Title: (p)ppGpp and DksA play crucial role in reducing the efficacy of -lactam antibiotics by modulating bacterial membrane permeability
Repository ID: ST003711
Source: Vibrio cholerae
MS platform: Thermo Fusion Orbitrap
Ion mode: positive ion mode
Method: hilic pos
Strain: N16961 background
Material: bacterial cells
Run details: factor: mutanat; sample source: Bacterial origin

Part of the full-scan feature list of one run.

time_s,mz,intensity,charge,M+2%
323,398.1689,7.2e3,-,-
323,548.5064,7.0e3,-,-
323,409.2716,6.6e3,-,-
325,346.1973,6.5e4,-,-
325,336.6907,5.2e4,-,-
325,410.6233,3.0e4,-,-
325,318.7196,2.6e4,-,-
325,468.5817,2.6e4,-,-
325,322.7140,2.4e4,-,-
325,116.8910,1.7e4,-,-
325,117.1387,1.7e4,-,-
325,378.6752,1.5e4,-,-
325,340.6855,1.4e4,-,-
325,562.4832,1.0e4,-,-
325,620.4416,1.0e4,-,-
325,384.1533,1.0e4,-,-
325,380.6725,9.9e3,-,-
325,482.5586,9.6e3,-,-
325,634.4184,9.6e3,-,-
325,213.8473,9.6e3,-,-
325,289.7772,8.7e3,-,-
325,530.5351,8.7e3,-,-
325,324.7114,7.7e3,-,-
325,298.7258,7.5e3,-,-
325,191.8871,7.0e3,-,-
325,376.6779,6.7e3,-,-
325,361.2164,6.5e3,-,-
325,282.2792,6.3e3,-,-
325,306.7400,6.3e3,-,-
325,184.1809,6.0e3,-,-
325,235.1904,6.0e3,-,-
325,101.0962,6.0e3,-,-
325,318.1911,5.1e3,-,-
326,334.6934,3.9e4,-,-
326,338.6880,3.6e4,-,-
326,394.6492,3.4e4,-,-
326,412.6206,2.6e4,-,-
326,264.7554,2.6e4,-,-
326,688.1561,2.4e4,-,-
326,189.1234,1.8e4,-,-
326,546.5090,1.4e4,-,-
326,558.4886,1.2e4,-,-
326,528.5378,1.1e4,-,-
326,616.4470,1.0e4,-,-
326,417.2345,9.9e3,-,-
326,526.5406,9.4e3,-,-
326,602.4705,9.4e3,-,-
326,694.3741,8.8e3,-,-
326,456.6025,7.5e3,-,-
326,437.6423,7.1e3,-,-
326,604.4678,7.1e3,-,-
326,448.5883,6.7e3,-,-
326,556.4911,6.5e3,-,-
326,676.4030,6.5e3,-,-
326,564.4804,6.0e3,-,-
326,690.3796,6.0e3,-,-
326,497.5983,5.6e3,-,-
326,525.2809,5.2e3,-,-
328,199.1805,6.3e4,1,-
328,138.0550,5.1e4,-,-
328,262.7580,4.8e4,-,-
328,246.0972,4.2e4,1,-
328,239.1060,4.0e4,-,-
328,320.7167,4.0e4,-,-
328,186.8283,2.9e4,-,-
328,244.7869,2.8e4,-,-
328,246.7840,2.6e4,-,-
328,396.6466,2.5e4,-,-
328,486.5532,2.2e4,-,-
328,221.0422,1.9e4,-,-
328,269.1608,1.7e4,-,-
328,544.5117,1.7e4,-,-
328,488.5506,1.6e4,-,-
328,479.1873,1.6e4,-,-
328,408.6261,1.6e4,-,-
328,130.0499,1.4e4,-,-
328,223.9722,1.2e4,-,-
328,618.4443,1.1e4,-,-
328,304.7428,1.1e4,-,-
328,98.9190,9.4e3,-,-
328,88.0394,9.2e3,-,-
328,297.9048,9.1e3,-,-
328,636.4160,7.7e3,-,-
328,421.6684,7.5e3,-,-
328,266.7532,7.0e3,-,-
328,540.5172,6.8e3,-,-
328,490.5480,6.8e3,-,-
328,495.6009,6.6e3,-,-
328,188.1645,6.0e3,-,-
328,708.3513,6.0e3,-,-
328,178.1227,5.5e3,-,-
330,148.0969,5.4e4,-,-
330,260.7609,4.6e4,-,-
330,284.0531,3.1e4,-,-
330,470.5791,2.5e4,-,-
330,560.4859,1.6e4,-,-
330,155.0815,1.6e4,-,-
330,392.6517,1.6e4,-,-
330,542.5143,1.6e4,-,-
330,178.0241,1.2e4,-,-
330,248.7814,9.7e3,-,-
330,106.0500,8.5e3,-,-
330,172.8514,7.8e3,-,-
330,678.4003,6.7e3,-,-
330,446.5909,6.6e3,-,-
330,487.2188,6.3e3,-,-
330,553.3687,5.8e3,-,-
330,622.4392,5.4e3,-,-
330,839.2886,5.2e3,-,-
332,193.9980,3.3e4,-,-
332,484.5559,2.1e4,-,-
332,219.0266,1.9e4,-,-
332,188.8252,1.9e4,-,-
332,466.5845,1.2e4,-,-
332,398.6439,1.1e4,-,-
332,170.8544,1.0e4,-,-
332,330.9241,9.0e3,-,-
332,183.0615,8.7e3,-,-
332,302.7456,7.8e3,-,-
332,402.8595,6.3e3,-,-
332,600.4731,6.0e3,-,-
332,195.1229,5.9e3,-,-
333,136.0758,7.0e4,-,-
333,206.0482,4.5e4,-,-
333,257.9930,2.4e4,-,-
333,202.1438,1.9e4,-,-
333,118.1227,1.7e4,-,-
333,123.0441,1.6e4,-,-
333,286.1761,1.3e4,-,-
333,246.1449,1.2e4,-,-
333,315.9517,1.2e4,-,-
333,366.8917,1.2e4,-,-
333,328.9269,1.1e4,-,-
333,331.9255,1.1e4,-,-
333,242.0190,9.9e3,-,-
333,721.5066,9.4e3,-,-
333,199.2057,7.2e3,-,-
333,404.8566,6.6e3,-,-
333,134.0601,5.9e3,-,-
333,255.1452,5.8e3,-,-
333,448.2900,5.6e3,-,-
333,200.9967,5.5e3,-,-
333,170.0964,5.1e3,-,-
335,244.1114,4.1e4,-,-
335,344.2657,3.6e4,-,-
335,199.1077,3.2e4,-,-
335,148.0394,2.4e4,-,-
335,279.0388,2.0e4,-,-
335,203.0217,2.0e4,-,-
335,244.1656,1.4e4,-,-
335,223.1190,1.2e4,-,-
335,266.1136,1.2e4,-,-
335,185.9952,1.2e4,-,-
335,150.0550,1.1e4,-,-
335,232.0007,1.0e4,-,-
335,272.2466,1.0e4,-,-
335,256.9825,9.5e3,-,-
335,368.8891,8.1e3,-,-
335,172.1526,6.5e3,-,-
335,326.2076,6.4e3,-,-
335,306.3003,5.7e3,-,-
335,133.0860,5.6e3,-,-
335,175.1635,5.2e3,-,-
337,205.1183,2.0e4,-,-
337,338.9814,1.9e4,-,-
337,301.0256,1.8e4,-,-
337,153.1023,1.3e4,-,-
337,220.1544,1.2e4,-,-
337,445.1202,8.1e3,-,-
339,70.0653,7.3e4,-,-
339,396.9022,5.6e4,-,-
339,200.0684,5.2e4,-,-
339,306.9956,5.1e4,-,-
339,175.1441,4.0e4,-,-
339,191.9824,3.6e4,-,-
339,269.0397,3.3e4,-,-
339,99.0918,3.1e4,-,-
339,380.9282,3.0e4,-,-
339,398.8997,2.6e4,-,-
339,472.8322,2.4e4,-,-
339,470.8347,2.3e4,-,-
339,142.1227,2.3e4,-,-
339,454.8606,1.9e4,-,-
339,134.1176,1.9e4,-,-
339,130.0863,1.7e4,-,-
339,546.7645,1.7e4,-,-
339,456.8580,1.7e4,-,-
339,176.0084,1.4e4,-,-
339,530.7908,1.4e4,-,-
339,98.9843,1.3e4,-,-
339,528.7932,1.3e4,-,-
339,544.7673,1.2e4,-,-
339,173.0210,1.0e4,-,-
339,154.0050,1.0e4,-,-
339,376.9377,7.6e3,-,-
339,158.1176,6.7e3,-,-
339,124.9227,5.0e3,-,-
340,281.1496,5.8e4,-,-
340,204.1594,2.0e4,-,-
340,184.1444,1.5e4,-,-
